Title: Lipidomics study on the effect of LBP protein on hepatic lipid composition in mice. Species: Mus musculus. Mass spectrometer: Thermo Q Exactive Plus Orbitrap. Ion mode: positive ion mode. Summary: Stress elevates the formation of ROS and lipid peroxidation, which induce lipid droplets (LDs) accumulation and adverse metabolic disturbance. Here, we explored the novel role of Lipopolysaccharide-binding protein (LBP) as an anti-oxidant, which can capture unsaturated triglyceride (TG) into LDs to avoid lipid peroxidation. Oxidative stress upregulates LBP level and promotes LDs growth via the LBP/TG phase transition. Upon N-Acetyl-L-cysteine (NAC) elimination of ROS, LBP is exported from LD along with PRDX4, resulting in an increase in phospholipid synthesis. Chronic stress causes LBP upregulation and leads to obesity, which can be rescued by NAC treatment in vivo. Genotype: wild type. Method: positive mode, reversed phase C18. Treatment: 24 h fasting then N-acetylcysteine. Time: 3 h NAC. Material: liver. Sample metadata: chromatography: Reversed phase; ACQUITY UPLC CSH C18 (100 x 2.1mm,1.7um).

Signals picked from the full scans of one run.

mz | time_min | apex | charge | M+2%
733.6207 | 10.08 | 7.8e6 | 1 | -
708.5556 | 10.08 | 7.4e6 | 1 | -
809.6508 | 10.08 | 4.4e6 | - | -
311.2571 | 10.08 | 1.8e6 | - | -
1530.1397 | 10.08 | 1.7e6 | - | -
285.2203 | 10.08 | 1.3e6 | - | -
738.5422 | 10.09 | 8.9e6 | 1 | -
1560.0949 | 10.09 | 2.6e6 | 1 | -
790.5315 | 10.13 | 7.3e6 | 1 | -
869.6716 | 10.13 | 4.3e6 | 1 | -
768.9372 | 10.13 | 2.6e6 | - | -
384.0190 | 10.13 | 2.4e6 | - | -
384.2697 | 10.13 | 2.4e6 | - | -
855.6563 | 10.13 | 1.9e6 | 1 | -
1562.1129 | 10.15 | 1.2e7 | 1 | 44
846.6336 | 10.15 | 1.4e6 | - | -
735.5726 | 10.16 | 8.3e6 | 1 | -
796.6199 | 10.16 | 8.1e6 | 1 | -
862.6303 | 10.16 | 4.5e6 | 1 | -
826.6214 | 10.18 | 3.2e6 | - | -
791.6126 | 10.18 | 2.7e6 | - | -
523.4499 | 10.18 | 1.9e6 | - | -
541.4603 | 10.18 | 9.1e5 | - | -
1256.0002 | 10.20 | 5.5e6 | 1 | 24
634.8310 | 10.20 | 3.2e6 | - | -
263.2363 | 10.20 | 2.2e6 | - | -
282.0176 | 10.20 | 1.4e6 | - | -
655.4691 | 10.21 | 1.1e7 | 1 | 24
1482.9007 | 10.21 | 7.2e6 | 1 | 41
772.5840 | 10.21 | 7.0e6 | 1 | -
822.6316 | 10.21 | 6.6e6 | 1 | -
245.2259 | 10.21 | 1.2e6 | - | -
682.5397 | 10.23 | 4.8e6 | - | -
591.4976 | 10.23 | 3.0e6 | - | -
1604.1594 | 10.23 | 2.7e6 | 1 | -
209.1506 | 10.23 | 2.5e6 | - | -
209.4018 | 10.23 | 1.2e6 | - | -
820.5834 | 10.23 | 1.2e6 | - | -
1580.1607 | 10.25 | 8.2e6 | 1 | 40
1473.9131 | 10.25 | 3.6e6 | 1 | -
